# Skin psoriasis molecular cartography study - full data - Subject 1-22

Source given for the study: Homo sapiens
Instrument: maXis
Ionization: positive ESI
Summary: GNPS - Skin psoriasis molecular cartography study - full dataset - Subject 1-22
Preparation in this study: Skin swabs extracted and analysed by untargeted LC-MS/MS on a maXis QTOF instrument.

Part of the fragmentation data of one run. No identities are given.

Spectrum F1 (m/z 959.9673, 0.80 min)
[183.0645,73%] [355.1725,75%] [570.7772,68%] [666.9317,56%] [670.7207,83%] [677.0579,70%] [764.6412,58%] [812.8115,100%] [829.9777,66%] [864.8074,78%]

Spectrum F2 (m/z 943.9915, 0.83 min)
[363.0191,23%] [504.0012,24%] [541.8630,30%] [621.9380,15%] [774.3961,23%] [779.9936,15%] [793.9858,15%] [800.8626,29%] [808.7977,25%] [943.9851,100%]

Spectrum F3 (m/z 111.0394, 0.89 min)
[79.0183,60%] [87.0058,56%] [88.0209,49%] [97.0306,63%] [99.0127,100%] [105.0175,75%] [111.0421,33%]

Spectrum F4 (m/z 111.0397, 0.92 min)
[96.0052,58%] [97.0287,100%] [99.0128,75%] [105.0175,81%]

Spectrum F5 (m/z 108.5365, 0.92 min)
[87.0036,74%] [90.0939,32%] [96.0072,100%] [98.0141,85%] [100.0558,64%]

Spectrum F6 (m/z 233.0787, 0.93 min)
[113.9645,40%] [131.9741,45%] [132.0997,42%] [172.9731,41%] [179.1824,33%] [193.1268,37%] [215.2184,33%] [217.1065,40%] [218.1124,51%] [233.0812,100%]

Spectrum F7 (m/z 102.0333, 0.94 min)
[79.0147,66%] [80.0340,57%] [88.0240,100%]

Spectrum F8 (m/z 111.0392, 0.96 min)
[87.0019,49%] [88.0226,51%] [96.0090,54%] [99.0104,100%] [100.0258,17%] [108.0170,21%]

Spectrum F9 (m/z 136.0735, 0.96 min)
[83.0516,62%] [136.0727,100%]

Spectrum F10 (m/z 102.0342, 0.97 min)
[79.0182,44%] [85.0271,28%] [88.0212,100%] [97.0289,91%]

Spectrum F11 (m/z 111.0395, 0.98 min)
[88.0226,61%] [90.9468,13%] [90.9866,15%] [96.0129,52%] [97.0246,44%] [99.0105,100%] [100.0357,39%] [101.0344,17%] [101.0504,11%] [108.9570,27%]

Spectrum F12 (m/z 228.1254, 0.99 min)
[105.0357,57%] [109.1002,50%] [149.0570,100%] [181.0502,51%] [200.0219,51%] [208.9821,41%] [211.0968,44%] [211.1372,38%] [212.1089,54%] [213.1060,48%]

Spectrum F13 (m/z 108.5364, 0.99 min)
[87.0059,60%] [97.5128,100%] [98.5130,77%] [105.7316,19%]

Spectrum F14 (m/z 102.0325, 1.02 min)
[79.0180,41%] [84.9611,21%] [88.0234,100%] [97.0265,48%]

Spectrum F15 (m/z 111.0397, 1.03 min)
[87.0035,100%] [88.0226,62%] [96.0090,42%] [97.0285,56%] [99.0105,27%] [102.0340,64%]

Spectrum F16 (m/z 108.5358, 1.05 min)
[89.5023,45%] [90.9506,44%] [98.5106,100%] [99.5136,55%]

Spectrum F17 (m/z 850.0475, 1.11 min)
[228.9148,40%] [248.9172,45%] [251.1270,43%] [288.9256,54%] [449.9561,43%] [516.7328,41%] [583.9650,39%] [592.3344,37%] [807.9927,100%] [808.9940,43%]

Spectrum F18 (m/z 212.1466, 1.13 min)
[105.0358,100%] [105.0704,35%] [125.9847,41%] [136.1702,10%] [143.9569,43%] [143.9975,36%] [149.0575,33%] [170.0881,31%] [182.9890,40%] [195.1154,20%]

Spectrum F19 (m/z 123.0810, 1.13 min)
[79.0005,71%] [79.0173,100%] [88.0227,88%] [92.0478,59%] [97.0267,85%] [100.0338,88%] [107.0522,89%] [109.0048,70%] [111.0357,86%] [120.0430,77%]

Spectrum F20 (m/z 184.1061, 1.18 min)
[114.1024,37%] [125.0593,55%] [125.9623,47%] [141.9572,100%] [142.9601,63%] [151.0425,47%] [159.9730,42%] [161.9699,36%] [166.9886,33%] [167.1068,35%]

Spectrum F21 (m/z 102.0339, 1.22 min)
[75.9022,21%] [79.0156,25%] [84.0838,27%] [88.0239,100%] [91.0284,24%] [97.0266,17%] [97.0520,7%]

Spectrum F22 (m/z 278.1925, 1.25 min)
[95.1016,44%] [125.0316,36%] [167.0839,27%] [199.0310,43%] [203.0844,51%] [218.1066,33%] [233.1241,19%] [258.9017,39%] [262.0813,35%] [278.1957,100%]

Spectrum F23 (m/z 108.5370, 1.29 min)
[89.8693,18%] [90.0636,18%] [98.5120,100%] [99.5333,20%] [107.0192,21%]

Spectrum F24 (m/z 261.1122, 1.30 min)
[113.0558,54%] [120.0930,65%] [123.0852,100%] [133.0587,54%] [141.0333,77%] [165.0930,42%] [199.1260,60%] [211.1257,78%] [212.9929,70%]

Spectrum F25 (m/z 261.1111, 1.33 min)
[107.0810,28%] [121.0404,31%] [141.0522,33%] [144.1143,56%] [170.1088,45%] [172.9153,39%] [198.9353,54%] [221.0698,35%] [243.1672,21%] [261.1110,100%]

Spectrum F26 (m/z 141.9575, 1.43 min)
[95.0491,35%] [97.0990,45%] [107.0830,35%] [124.9514,44%] [125.0948,100%] [131.0325,55%]

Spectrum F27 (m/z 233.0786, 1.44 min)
[134.0029,26%] [137.0950,41%] [179.1078,50%] [217.1163,48%] [233.0807,100%]

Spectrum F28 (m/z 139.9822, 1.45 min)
[80.9472,39%] [82.0239,45%] [95.0918,46%] [97.0618,87%] [102.9703,56%] [116.9624,47%] [118.0259,54%] [121.0426,61%] [125.0159,61%] [139.9833,100%]

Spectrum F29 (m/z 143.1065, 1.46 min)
[84.9574,26%] [97.0990,47%] [107.0851,33%] [111.0357,25%] [125.0964,29%] [143.1083,100%]

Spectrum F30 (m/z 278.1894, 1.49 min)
[123.0785,34%] [149.0263,28%] [150.0254,31%] [175.0234,38%] [202.0456,28%] [219.9361,34%] [233.1328,42%] [242.0771,35%] [266.0250,37%] [278.1890,100%]

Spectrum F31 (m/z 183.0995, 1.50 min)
[84.9592,31%] [125.0625,31%] [129.9582,32%] [133.0288,32%] [141.9592,52%] [159.9697,100%] [161.0969,32%] [161.9686,36%] [165.0941,33%] [183.1004,69%]

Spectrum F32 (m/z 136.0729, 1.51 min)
[98.9570,55%] [117.9675,41%] [126.0427,40%] [128.0503,28%] [136.0750,100%]

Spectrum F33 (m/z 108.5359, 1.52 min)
[90.9487,84%] [97.5108,43%] [98.5131,100%]

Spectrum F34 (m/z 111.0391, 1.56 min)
[83.9015,61%] [87.0108,100%] [88.0223,93%] [100.0297,68%]

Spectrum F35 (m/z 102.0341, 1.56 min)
[79.0040,43%] [79.0171,42%] [88.0233,51%] [89.0251,39%] [97.0284,100%]

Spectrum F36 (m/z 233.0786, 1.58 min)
[154.9917,15%] [155.0164,42%] [199.0979,42%] [205.0349,83%] [212.0538,15%] [215.0081,29%] [217.1061,28%] [217.1676,10%] [233.0764,100%]

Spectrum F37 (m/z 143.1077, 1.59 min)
[83.0859,49%] [84.9592,49%] [88.0244,53%] [88.9501,50%] [97.1009,69%] [107.0872,50%] [125.0962,100%] [143.1049,99%]

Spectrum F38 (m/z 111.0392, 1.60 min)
[77.9983,100%] [88.0245,25%] [88.0786,30%] [90.0013,49%] [94.0170,94%] [94.0305,64%] [94.0459,19%] [96.0109,93%]

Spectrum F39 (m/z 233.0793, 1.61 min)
[105.0683,23%] [190.9530,31%] [199.1344,22%] [215.9975,22%] [216.1319,20%] [217.1179,34%] [233.0758,100%]

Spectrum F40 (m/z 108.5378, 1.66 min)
[80.2511,19%] [87.0053,6%] [88.4932,6%] [89.5079,24%] [98.5124,100%] [98.7633,8%]

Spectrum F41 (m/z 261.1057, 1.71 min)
[86.0954,63%] [125.0981,50%] [132.1041,39%] [143.1007,42%] [144.0690,52%] [198.1131,41%] [217.0769,34%] [220.9279,51%] [231.9899,42%] [261.1066,100%]

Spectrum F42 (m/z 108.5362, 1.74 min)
[98.0120,51%] [98.5128,100%] [98.5658,34%] [99.1667,28%]

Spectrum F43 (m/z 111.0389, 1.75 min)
[79.0163,100%] [87.0032,79%] [91.0282,71%] [96.0089,78%] [97.0284,52%] [99.0440,29%] [102.0399,69%]

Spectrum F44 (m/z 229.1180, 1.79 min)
[118.0896,62%] [143.1066,33%] [149.0607,37%] [151.0718,33%] [163.9430,42%] [181.1247,45%] [183.1099,88%] [211.1026,40%] [211.1574,43%] [229.1157,100%]

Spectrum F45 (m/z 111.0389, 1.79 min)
[88.0217,100%] [99.0132,58%] [100.0338,59%]

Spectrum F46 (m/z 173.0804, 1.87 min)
[85.0656,64%] [111.0777,15%] [139.9871,40%] [143.0615,50%] [155.1057,39%] [173.0776,100%]

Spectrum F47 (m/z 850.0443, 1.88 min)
[132.9900,71%] [193.9952,54%] [249.0522,56%] [267.1516,39%] [279.1099,42%] [299.9295,39%] [548.5891,45%] [660.5447,48%] [808.0043,100%] [808.9995,44%]

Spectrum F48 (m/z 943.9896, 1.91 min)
[383.0871,12%] [640.1954,13%] [657.1718,17%] [726.0129,17%] [730.4656,13%] [750.8399,12%] [819.0915,12%] [836.9561,14%] [906.7703,16%] [943.9873,100%]

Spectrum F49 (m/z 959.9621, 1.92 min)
[203.0502,25%] [307.9387,27%] [616.8372,27%] [664.8998,32%] [701.2822,35%] [725.1401,27%] [749.8325,26%] [757.0572,31%] [819.2109,29%] [959.9651,100%]

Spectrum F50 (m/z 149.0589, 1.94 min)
[86.0217,23%] [131.9741,38%] [139.0479,29%] [149.0579,100%]

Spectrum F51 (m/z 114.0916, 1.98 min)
[93.7262,24%] [114.0923,100%]

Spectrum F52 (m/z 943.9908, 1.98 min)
[268.1664,20%] [432.8250,16%] [457.0899,19%] [727.2349,21%] [738.5203,16%] [747.7112,17%] [763.0037,22%] [868.7577,26%] [899.2316,18%] [943.9794,100%]

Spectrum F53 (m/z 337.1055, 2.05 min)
[137.0601,39%] [151.0963,39%] [221.9930,38%] [223.1081,70%] [273.9462,42%] [274.2523,43%] [299.0246,37%] [300.1601,53%] [321.1415,55%] [337.1076,100%]

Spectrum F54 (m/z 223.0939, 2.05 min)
[91.8858,100%] [141.0853,71%] [141.9579,91%] [157.9785,24%] [177.0862,64%] [182.9836,56%] [200.9719,96%] [207.1212,16%]

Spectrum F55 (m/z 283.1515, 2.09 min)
[127.0782,27%] [140.0742,31%] [147.1299,27%] [149.1187,26%] [167.1403,32%] [203.1183,25%] [219.0558,34%] [267.1192,30%] [267.1484,26%] [283.1497,100%]

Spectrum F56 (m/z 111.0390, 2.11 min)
[83.0734,38%] [87.0054,62%] [96.0091,92%] [99.0145,100%]

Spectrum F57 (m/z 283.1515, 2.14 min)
[83.0860,27%] [117.0947,22%] [163.0559,31%] [183.2123,23%] [191.1070,31%] [198.0559,26%] [209.1259,33%] [211.0882,30%] [264.1609,27%] [283.1503,100%]

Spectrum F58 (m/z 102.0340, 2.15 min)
[79.0164,78%] [88.0194,100%] [97.8940,33%]

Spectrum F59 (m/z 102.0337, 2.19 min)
[79.0147,47%] [84.9611,41%] [88.0217,100%] [97.0307,66%]

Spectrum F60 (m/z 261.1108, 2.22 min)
[114.0515,69%] [117.0496,69%] [119.0887,74%] [173.0671,100%] [189.0897,59%] [199.0701,89%] [204.0656,64%] [227.0839,57%] [227.1288,78%] [227.1618,80%]

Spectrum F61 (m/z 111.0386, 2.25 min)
[79.0199,100%] [87.0025,83%] [88.0189,41%] [96.0090,56%] [99.0129,50%] [100.0357,37%] [105.0174,50%] [108.0169,46%]

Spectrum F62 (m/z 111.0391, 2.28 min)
[87.0016,59%] [93.0710,54%] [94.1269,60%] [96.0051,63%] [99.0124,100%] [100.0337,95%] [100.0954,29%] [109.0130,71%] [111.0414,53%]

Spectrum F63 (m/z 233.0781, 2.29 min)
[98.9748,65%] [153.0894,69%] [157.0826,77%] [178.0928,70%] [179.0385,96%] [199.1091,100%] [199.1344,84%] [213.9688,86%] [220.1307,78%] [221.0638,74%]

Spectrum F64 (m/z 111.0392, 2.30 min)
[87.0035,94%] [88.0226,78%] [89.0195,86%] [96.0070,100%] [99.0104,81%]

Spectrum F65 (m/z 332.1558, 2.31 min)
[76.8822,43%] [87.0999,57%] [137.0600,82%] [138.0650,38%] [145.0992,59%] [149.0570,100%] [181.1247,38%] [252.9859,45%] [259.1060,39%] [316.1096,40%]

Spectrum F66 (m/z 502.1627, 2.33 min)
[171.0826,40%] [181.0509,38%] [199.0981,42%] [226.9161,44%] [241.1442,38%] [250.1514,42%] [282.1369,38%] [306.1238,56%] [472.0518,40%] [502.1636,100%]

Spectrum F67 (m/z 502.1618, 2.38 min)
[179.0705,34%] [218.1122,37%] [245.1428,37%] [253.0998,39%] [266.1095,43%] [267.1299,35%] [350.1324,39%] [360.0291,38%] [413.1883,37%] [502.1634,100%]

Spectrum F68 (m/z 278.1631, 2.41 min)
[127.0760,74%] [144.0405,83%] [149.0580,86%] [151.0988,100%] [154.1343,84%] [166.0882,89%] [207.1413,100%] [210.1708,70%] [213.0801,89%] [243.1643,71%]

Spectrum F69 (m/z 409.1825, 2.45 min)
[101.0605,39%] [133.0680,30%] [153.0921,30%] [157.1376,34%] [185.0656,33%] [263.1410,29%] [303.0638,30%] [387.0193,31%] [407.1374,30%] [409.1816,100%]

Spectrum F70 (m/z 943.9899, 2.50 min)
[291.0824,27%] [292.0877,34%] [366.0215,30%] [411.1949,29%] [454.1324,36%] [541.2388,25%] [565.9903,30%] [593.9957,28%] [733.2894,27%] [943.9843,100%]

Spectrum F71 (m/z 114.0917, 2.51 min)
[97.0678,18%] [114.0923,100%]

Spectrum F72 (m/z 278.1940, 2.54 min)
[120.0798,100%] [123.0832,30%] [143.1069,28%] [187.0916,29%] [191.0875,30%] [206.0701,31%] [217.1009,33%] [243.1226,58%] [243.1614,62%] [278.1930,43%]

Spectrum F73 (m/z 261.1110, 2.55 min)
[100.0519,39%] [109.0984,38%] [123.0808,48%] [127.0784,44%] [128.0777,42%] [137.0650,39%] [139.1114,46%] [164.1190,38%] [199.0704,42%] [243.1287,100%]

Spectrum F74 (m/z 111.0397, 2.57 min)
[87.0041,86%] [88.0220,100%] [96.0112,71%] [99.0130,84%] [99.1116,26%]

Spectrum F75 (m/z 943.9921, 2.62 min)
[169.0658,48%] [205.0581,43%] [297.0687,42%] [305.9015,49%] [424.4702,43%] [439.1470,46%] [761.6649,44%] [852.2261,45%] [927.2930,46%] [943.9907,100%]

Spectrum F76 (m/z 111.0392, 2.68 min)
[87.0036,100%] [88.0507,10%] [89.1266,30%] [92.0021,15%] [108.0171,18%] [111.0421,71%]

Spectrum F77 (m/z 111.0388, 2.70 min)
[87.0017,86%] [88.0227,100%] [91.0265,76%] [97.9905,86%] [99.0105,70%]

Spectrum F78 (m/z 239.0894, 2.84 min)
[95.0833,29%] [120.0802,50%] [162.9901,23%] [163.0790,36%] [163.1145,25%] [164.0782,31%] [169.0438,24%] [192.1012,28%] [193.1021,27%] [239.0894,100%]

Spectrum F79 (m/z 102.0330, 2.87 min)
[79.0183,31%] [88.0238,100%] [91.0285,26%] [97.0255,90%] [102.0301,39%]

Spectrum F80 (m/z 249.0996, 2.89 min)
[107.0831,36%] [117.0884,36%] [125.0938,38%] [133.0542,42%] [157.0501,100%] [171.0515,42%] [175.0597,49%] [175.0868,35%] [183.9262,35%] [233.0815,31%]

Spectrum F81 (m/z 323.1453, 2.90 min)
[141.0948,59%] [181.0527,65%] [222.1176,64%] [227.1109,61%] [233.1635,55%] [237.1386,55%] [279.0635,57%] [304.1238,63%] [307.1870,87%] [323.1458,100%]

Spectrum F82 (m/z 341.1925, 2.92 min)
[95.0880,20%] [121.0952,21%] [163.0839,25%] [169.0889,24%] [177.0916,20%] [181.0498,100%] [181.0691,20%] [182.0583,19%] [223.0934,22%] [325.0785,27%]

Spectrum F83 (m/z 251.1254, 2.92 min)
[139.0760,37%] [149.0629,71%] [168.0359,14%] [190.0560,46%] [193.0439,27%] [211.0739,50%] [228.1186,54%] [229.0654,29%] [235.1377,32%] [251.1245,100%]

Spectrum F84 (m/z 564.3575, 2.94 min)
[120.0801,56%] [133.0817,54%] [221.1468,56%] [245.1492,53%] [265.1636,53%] [267.1585,100%] [323.1490,72%] [546.0870,55%] [547.3353,59%] [564.3631,54%]

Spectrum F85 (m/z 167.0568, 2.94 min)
[102.9720,27%] [131.0690,27%] [143.9641,20%] [149.0449,29%] [151.0280,14%] [151.0939,13%] [162.0118,11%] [162.2092,25%] [163.0103,6%] [167.0553,100%]

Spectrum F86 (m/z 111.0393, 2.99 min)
[88.0264,70%] [99.0137,100%]

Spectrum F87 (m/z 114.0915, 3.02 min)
[80.0572,17%] [114.0913,100%]

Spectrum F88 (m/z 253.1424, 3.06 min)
[99.0798,21%] [113.0601,29%] [142.0931,22%] [150.0645,26%] [175.0710,23%] [177.0996,24%] [207.0527,26%] [222.1057,27%] [235.1356,21%] [253.1436,100%]

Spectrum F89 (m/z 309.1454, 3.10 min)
[116.0731,28%] [149.0654,38%] [159.0674,31%] [273.1623,38%] [290.0828,35%] [291.1397,33%] [293.1483,34%] [306.1241,29%] [307.1457,49%] [309.1470,100%]

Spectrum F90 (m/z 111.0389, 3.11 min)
[87.0055,89%] [88.0209,64%] [95.8631,65%] [95.9624,100%] [96.0189,89%] [97.0267,76%] [99.0145,96%] [102.0803,16%] [108.8928,26%]

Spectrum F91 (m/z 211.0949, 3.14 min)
[93.0692,18%] [97.0638,17%] [112.9988,19%] [133.0657,19%] [135.0267,18%] [136.0914,21%] [139.0784,19%] [151.0134,19%] [195.1227,18%] [211.0924,100%]

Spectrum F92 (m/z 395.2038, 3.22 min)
[131.0713,44%] [194.1199,55%] [195.0100,42%] [205.1335,100%] [211.0887,77%] [265.0795,46%] [300.1328,45%] [304.1134,44%] [357.0970,50%] [395.2076,89%]

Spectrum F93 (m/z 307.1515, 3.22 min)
[97.0991,15%] [109.0983,16%] [152.1024,14%] [177.0969,16%] [183.1747,12%] [235.1621,15%] [263.0540,17%] [289.2098,14%] [291.0993,12%] [307.1534,100%]

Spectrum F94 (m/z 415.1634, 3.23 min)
[135.0798,56%] [210.1363,53%] [227.0562,70%] [227.1259,63%] [229.1166,62%] [245.0735,100%] [263.0788,68%] [271.0847,88%] [313.0847,58%] [413.2583,53%]

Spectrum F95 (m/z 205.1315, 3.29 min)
[99.0857,18%] [119.0888,13%] [133.0841,10%] [171.1009,14%] [178.1210,10%] [179.1266,12%] [182.0750,16%] [189.1236,16%] [192.0426,13%] [205.1331,100%]

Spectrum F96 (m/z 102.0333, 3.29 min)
[79.0165,56%] [88.0217,100%] [97.0266,54%]

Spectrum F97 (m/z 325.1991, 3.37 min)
[93.0711,25%] [95.8708,25%] [96.0851,31%] [137.0578,33%] [163.0788,26%] [181.0475,39%] [206.1126,26%] [227.1379,30%] [301.0734,29%] [325.2020,100%]

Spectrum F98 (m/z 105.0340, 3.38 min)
[79.0359,32%] [93.0250,12%] [95.0472,26%] [105.0354,100%]

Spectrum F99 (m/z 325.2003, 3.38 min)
[125.0960,45%] [153.0944,42%] [160.9936,42%] [187.1157,45%] [230.0676,39%] [253.0840,43%] [267.0898,44%] [279.0732,39%] [323.0645,40%] [325.2026,100%]

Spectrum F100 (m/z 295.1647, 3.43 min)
[97.0657,39%] [107.0501,36%] [123.1161,36%] [129.1008,38%] [143.0971,38%] [150.0644,36%] [192.0673,35%] [211.0737,46%] [277.1554,58%] [295.1691,100%]

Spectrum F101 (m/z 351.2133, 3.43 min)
[119.0822,38%] [150.9693,40%] [152.8830,45%] [153.0920,38%] [181.0873,35%] [187.1157,46%] [196.0384,44%] [296.1713,39%] [317.1356,48%] [351.2123,100%]

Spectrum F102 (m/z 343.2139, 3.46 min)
[95.0493,84%] [151.1111,42%] [161.1300,42%] [163.0751,100%] [167.1095,49%] [170.0753,57%] [211.0595,46%] [237.1104,47%] [265.0828,47%] [323.2221,46%]

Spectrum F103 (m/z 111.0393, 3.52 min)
[79.8758,41%] [87.0028,57%] [99.0139,100%] [100.0338,56%] [109.0400,40%]

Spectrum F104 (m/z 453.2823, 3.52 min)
[121.0666,33%] [186.0756,23%] [211.0939,21%] [267.1612,24%] [329.6978,20%] [413.2650,22%] [433.2507,28%] [451.2289,32%] [451.2629,28%] [453.2801,100%]

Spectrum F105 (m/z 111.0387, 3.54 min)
[87.0054,100%] [88.0234,86%] [97.0266,77%] [99.0148,94%] [102.0320,28%]

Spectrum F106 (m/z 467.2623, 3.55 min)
[83.0208,51%] [181.1275,61%] [193.0798,54%] [197.1729,57%] [209.1547,53%] [242.0279,55%] [269.1700,52%] [422.1834,56%] [465.2512,100%] [467.2653,57%]

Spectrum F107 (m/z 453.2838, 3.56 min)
[140.0625,21%] [267.0543,22%] [281.1363,20%] [284.1475,26%] [306.8583,19%] [329.1785,19%] [386.1126,21%] [411.1263,19%] [451.2357,30%] [453.2833,100%]

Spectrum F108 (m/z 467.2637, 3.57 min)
[89.0609,47%] [205.0523,49%] [277.1076,57%] [327.0612,48%] [349.1588,50%] [409.7007,48%] [413.3382,50%] [465.2107,54%] [465.2428,55%] [467.2612,100%]

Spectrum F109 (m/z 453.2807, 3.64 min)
[125.0917,23%] [153.0898,26%] [195.1074,22%] [199.1236,26%] [295.1020,23%] [348.1605,24%] [397.1279,22%] [451.2285,36%] [451.2687,100%] [453.2822,83%]

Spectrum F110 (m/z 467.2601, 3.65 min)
[165.0984,39%] [180.0431,36%] [240.3025,34%] [245.1370,32%] [384.3025,40%] [407.2260,33%] [435.1073,34%] [449.2402,32%] [465.2494,80%] [467.2577,100%]

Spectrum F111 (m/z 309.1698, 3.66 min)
[107.0883,41%] [115.0772,38%] [125.0961,40%] [127.0768,47%] [147.1131,40%] [155.1058,39%] [164.0756,38%] [235.1347,44%] [290.1505,39%] [309.1661,100%]

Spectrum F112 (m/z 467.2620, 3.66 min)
[130.0582,37%] [169.0502,37%] [211.0798,41%] [232.0842,37%] [233.1210,39%] [267.1583,37%] [350.1625,37%] [351.1788,38%] [465.2411,100%] [467.2607,73%]

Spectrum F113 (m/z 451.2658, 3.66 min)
[139.0362,40%] [169.1174,37%] [214.1087,38%] [243.1258,36%] [290.1031,37%] [331.1292,37%] [335.1590,39%] [379.2218,37%] [435.1941,45%] [451.2632,100%]

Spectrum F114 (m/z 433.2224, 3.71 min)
[107.0487,60%] [131.0517,39%] [133.0663,19%] [173.0586,23%] [187.1109,35%] [199.1106,20%] [307.1690,100%] [308.1733,31%] [349.1783,36%] [361.1775,22%]

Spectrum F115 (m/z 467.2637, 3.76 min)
[139.0339,53%] [139.1136,57%] [201.0638,53%] [215.1455,55%] [223.0845,48%] [313.0777,60%] [351.2085,50%] [449.2584,60%] [465.2432,60%] [467.2646,100%]

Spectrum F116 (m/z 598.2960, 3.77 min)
[166.0985,21%] [177.0573,21%] [184.0717,100%] [185.0765,33%] [353.1858,26%] [385.1327,22%] [387.1406,20%] [428.2012,27%] [501.9683,23%] [598.2986,36%]

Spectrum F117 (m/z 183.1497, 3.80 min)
[84.9593,31%] [130.9666,32%] [139.0737,30%] [141.8893,30%] [141.9558,29%] [148.1928,35%] [156.1425,100%] [159.9692,48%] [165.1288,36%] [183.1528,64%]

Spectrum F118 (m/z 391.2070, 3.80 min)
[203.0899,63%] [245.1368,63%] [325.1655,53%] [330.9915,56%] [356.2126,50%] [359.2129,99%] [373.2333,52%] [389.1932,95%] [389.2566,60%] [391.2102,100%]
